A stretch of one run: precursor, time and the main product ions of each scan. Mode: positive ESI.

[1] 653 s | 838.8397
Strong at m/z 362.926	226.952	158.964	90.977.
Weak at m/z 734.600	729.345	693.124	629.952	498.905	430.914	294.940	80.996	75.022.

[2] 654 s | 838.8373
Strong at m/z 430.914	362.927	226.952	158.964	90.977.
Weak at m/z 776.427	654.856	524.084	498.904	379.004	329.216	294.940	284.898	252.061	95.887	91.950.

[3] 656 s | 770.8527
Strong at m/z 362.927	226.952	158.964	90.977.
Weak at m/z 430.914	294.940	125.968	97.866	93.956.

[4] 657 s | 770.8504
Strong at m/z 362.926	226.952	158.964	90.977.
Weak at m/z 565.058	475.151	430.913	294.940	166.879	86.006.

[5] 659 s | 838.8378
Strong at m/z 362.927	226.952	158.964	90.977.
Weak at m/z 753.529	737.828	527.466	498.904	430.914	401.301	294.941	91.948.

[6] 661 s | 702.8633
Strong at m/z 362.926	226.952	158.964	90.977.
Weak at m/z 637.527	430.914	294.939.

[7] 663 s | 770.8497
Strong at m/z 362.926	226.952	158.964	90.977.
Weak at m/z 488.202	430.914	349.112	328.173	310.916	294.939.

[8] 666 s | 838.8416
Strong at m/z 430.915	362.928	226.952	158.964	90.977.
Weak at m/z 294.940	142.093	94.872	88.119.

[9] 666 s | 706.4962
Strong at m/z 663.453	607.391	551.329	495.266	439.204	383.141.
Weak at m/z 614.362	459.993	403.361	327.078	249.298	226.952	132.868.

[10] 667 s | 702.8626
Strong at m/z 362.927	226.952	158.964	90.977.
Weak at m/z 602.644	430.914	294.939.

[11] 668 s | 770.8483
Strong at m/z 362.926	226.951	158.964	90.977.
Weak at m/z 745.051	620.888	430.912	303.004	294.939.

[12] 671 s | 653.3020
Strong at m/z 653.301.
Weak at m/z 602.271	561.539	542.729	517.652	440.899	362.868	310.950	309.677	226.952.

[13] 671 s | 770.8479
Strong at m/z 362.927	226.952	158.964	90.977.
Weak at m/z 684.465	515.578	450.684	430.912	294.940	126.998	107.030.

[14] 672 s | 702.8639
Strong at m/z 362.927	226.952	158.964	90.977.
Weak at m/z 430.914	294.938.

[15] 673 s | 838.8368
Strong at m/z 430.913	362.927	226.952	158.964	90.977.
Weak at m/z 808.508	808.297	661.100	578.287	554.700	306.170	294.940	141.185	125.167	118.854.

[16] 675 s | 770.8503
Strong at m/z 362.927	226.952	158.964	90.977.
Weak at m/z 430.914	294.940	257.983	92.925	90.063.

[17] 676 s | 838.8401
Strong at m/z 430.914	362.926	226.952	158.964	90.977.
Weak at m/z 711.934	498.898	294.941	283.845.

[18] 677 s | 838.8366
Strong at m/z 430.915	362.926	226.952	158.964	90.977.
Weak at m/z 498.900	477.005	294.939	93.951	91.949	76.028.

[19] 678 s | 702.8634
Strong at m/z 362.926	226.951	158.964	90.977.
Weak at m/z 430.914	294.939.

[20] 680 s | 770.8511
Strong at m/z 362.926	226.951	158.964	90.977.
Weak at m/z 430.914	294.939.

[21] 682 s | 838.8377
Strong at m/z 362.926	226.952	158.964	90.977.
Weak at m/z 498.899	455.662	449.487	430.914	375.398	294.938	117.942.

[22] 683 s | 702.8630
Strong at m/z 362.926	226.952	158.964	90.977.
Weak at m/z 430.915	294.939	91.950.

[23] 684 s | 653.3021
Strong at m/z 653.300.
Weak at m/z 226.951	162.878	158.965	119.086	90.977	77.092.

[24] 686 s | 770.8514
Strong at m/z 362.926	226.951	158.964	90.977.
Weak at m/z 430.914	362.971	294.939	265.832.

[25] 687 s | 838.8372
Strong at m/z 430.914	362.926	226.951	158.964	90.977.
Weak at m/z 597.397	498.900	294.939	91.950.

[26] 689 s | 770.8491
Strong at m/z 362.926	226.952	158.964	90.977.
Weak at m/z 430.914	362.882	294.940	91.949.

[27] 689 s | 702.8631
Strong at m/z 362.926	226.952	158.964	90.977.
Weak at m/z 430.915	294.938	91.950.

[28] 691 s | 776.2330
Strong at m/z 429.088	371.102	359.029	355.070	299.062	285.009	281.050	225.043	223.064	167.056	149.045	91.058.
Weak at m/z 373.081	342.999	341.018	297.083	283.030	268.978.

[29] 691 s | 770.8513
Strong at m/z 362.926	226.952	158.964	90.977.
Weak at m/z 430.914	294.938.

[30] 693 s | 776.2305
Strong at m/z 429.091	371.102	359.028	355.070	299.062	285.010	225.043	223.063	167.055	91.058.
Weak at m/z 470.904	445.121	342.995	303.023	297.083	281.052	268.980	149.045.

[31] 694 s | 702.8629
Strong at m/z 362.926	226.952	158.964	90.977.
Weak at m/z 430.915	294.939.

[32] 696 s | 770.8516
Strong at m/z 362.926	226.952	158.964	90.977.
Weak at m/z 430.914	294.938.

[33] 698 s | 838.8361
Strong at m/z 430.914	362.926	226.952	158.964	90.977.
Weak at m/z 498.899	362.882	294.938.

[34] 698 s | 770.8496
Strong at m/z 362.927	226.951	158.964	90.977.
Weak at m/z 430.913	294.940.

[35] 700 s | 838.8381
Strong at m/z 430.914	362.926	226.952	158.964	90.977.
Weak at m/z 498.900	294.939.

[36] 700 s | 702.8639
Strong at m/z 362.926	226.952	158.964	90.977.
Weak at m/z 430.915	294.939.

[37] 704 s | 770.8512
Strong at m/z 362.926	226.951	158.964	90.977.
Weak at m/z 430.914	294.939.

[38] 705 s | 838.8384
Strong at m/z 430.914	362.927	226.952	158.964	90.977.
Weak at m/z 498.902	294.939.

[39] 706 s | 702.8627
Strong at m/z 362.926	226.952	158.964	90.977.
Weak at m/z 430.915	294.939.

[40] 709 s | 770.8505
Strong at m/z 362.927	226.952	158.964	90.977.
Weak at m/z 430.914	294.938.

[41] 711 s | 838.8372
Strong at m/z 430.914	362.926	226.952	158.964	90.977.
Weak at m/z 498.900	294.938.

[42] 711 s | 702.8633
Strong at m/z 362.926	226.952	158.964	90.977.
Weak at m/z 430.914	294.939.

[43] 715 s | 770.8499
Strong at m/z 362.926	226.952	158.964	90.977.
Weak at m/z 430.914	294.939.

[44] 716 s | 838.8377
Strong at m/z 430.914	362.926	226.951	158.964	90.977.
Weak at m/z 498.899	294.939.

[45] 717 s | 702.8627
Strong at m/z 362.926	226.951	158.964	90.977.
Weak at m/z 430.914	294.939.

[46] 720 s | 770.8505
Strong at m/z 362.926	226.952	158.964	90.977.
Weak at m/z 430.914	294.939.

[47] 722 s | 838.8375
Strong at m/z 430.914	362.926	226.952	158.964	90.977.
Weak at m/z 498.898	294.938.

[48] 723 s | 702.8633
Strong at m/z 362.926	226.952	158.964	90.977.
Weak at m/z 430.914	294.939.

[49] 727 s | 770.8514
Strong at m/z 362.926	226.952	158.964	90.977.
Weak at m/z 430.914	313.273	294.938.

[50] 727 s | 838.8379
Strong at m/z 430.914	362.926	226.952	158.964	90.977.
Weak at m/z 498.899	294.939.

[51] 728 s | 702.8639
Strong at m/z 362.927	226.952	158.964	90.977.
Weak at m/z 430.914	294.939.

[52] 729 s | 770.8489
Strong at m/z 362.926	226.951	158.964	90.977.
Weak at m/z 430.914	294.939.

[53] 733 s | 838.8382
Strong at m/z 430.914	362.926	226.951	158.964	90.977.
Weak at m/z 498.900	362.971	294.938.

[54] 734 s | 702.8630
Strong at m/z 362.926	226.952	158.964	90.977.
Weak at m/z 430.914	294.939.

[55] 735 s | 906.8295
Strong at m/z 430.914	362.926	226.952	158.964	90.977.
Weak at m/z 724.220	498.903	294.939.

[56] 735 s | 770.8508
Strong at m/z 362.927	226.952	158.964	90.977.
Weak at m/z 430.914	362.882	294.939.

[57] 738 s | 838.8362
Strong at m/z 430.914	362.926	226.951	158.964	90.977.
Weak at m/z 498.900	294.939.

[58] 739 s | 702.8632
Strong at m/z 362.926	226.951	158.964	90.977.
Weak at m/z 430.913	294.939.

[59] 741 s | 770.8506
Strong at m/z 362.926	226.951	158.964	90.977.
Weak at m/z 430.914	362.972	294.939.

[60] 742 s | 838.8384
Strong at m/z 430.914	362.926	226.951	158.964	90.977.
Weak at m/z 498.899	294.938.

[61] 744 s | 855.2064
Strong at m/z 855.207	226.951.
Weak at m/z 791.972	710.979	626.888	447.904	416.722	258.246	243.942	174.809	158.964	107.967	91.058	90.977.

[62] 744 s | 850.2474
Strong at m/z 429.090	371.100	359.028	355.070	299.061	285.009	225.044	223.064	167.055	91.058.
Weak at m/z 355.111	324.985	297.083	281.053	268.980	239.097	238.952	149.046.

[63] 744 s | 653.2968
Strong at m/z 653.300.
Weak at m/z 639.505	598.237	548.109	522.511	400.190	307.895	256.956	244.121	243.942	226.951	185.030	136.132	107.967	107.908	91.064	90.977	88.047.

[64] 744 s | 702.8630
Strong at m/z 362.926	226.951	158.964	90.977.
Weak at m/z 430.914	294.939.

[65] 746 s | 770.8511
Strong at m/z 362.926	226.952	158.964	90.977.
Weak at m/z 430.914	294.938.

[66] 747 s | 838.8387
Strong at m/z 430.914	362.926	226.952	158.964	90.977.
Weak at m/z 498.901	294.938.

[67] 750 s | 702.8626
Strong at m/z 362.926	226.951	158.964	90.977.
Weak at m/z 430.914	294.939.

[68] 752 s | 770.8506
Strong at m/z 362.926	226.952	158.964	90.977.
Weak at m/z 430.914	294.939.

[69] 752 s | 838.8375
Strong at m/z 430.914	362.926	226.952	158.964	90.977.
Weak at m/z 498.897	362.971	294.939.

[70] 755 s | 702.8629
Strong at m/z 362.926	226.952	158.964	90.977.
Weak at m/z 430.913	294.939.

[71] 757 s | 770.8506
Strong at m/z 362.926	226.952	158.964	90.977.
Weak at m/z 430.912	294.939.

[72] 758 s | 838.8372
Strong at m/z 430.914	362.926	226.952	158.964	90.977.
Weak at m/z 498.899	294.938.

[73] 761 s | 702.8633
Strong at m/z 362.926	226.952	158.964	90.977.
Weak at m/z 430.914	294.939.

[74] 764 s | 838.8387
Strong at m/z 430.914	362.926	226.951	158.964	90.977.
Weak at m/z 498.898	294.939.

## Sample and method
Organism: Stachytarpheta cayennensis
Instrument: Q Exactive
Material: plant
Extract: methanol-water (4:1)
Method: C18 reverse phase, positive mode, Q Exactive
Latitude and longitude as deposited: 21.64 N, 158.06 W
Dataset: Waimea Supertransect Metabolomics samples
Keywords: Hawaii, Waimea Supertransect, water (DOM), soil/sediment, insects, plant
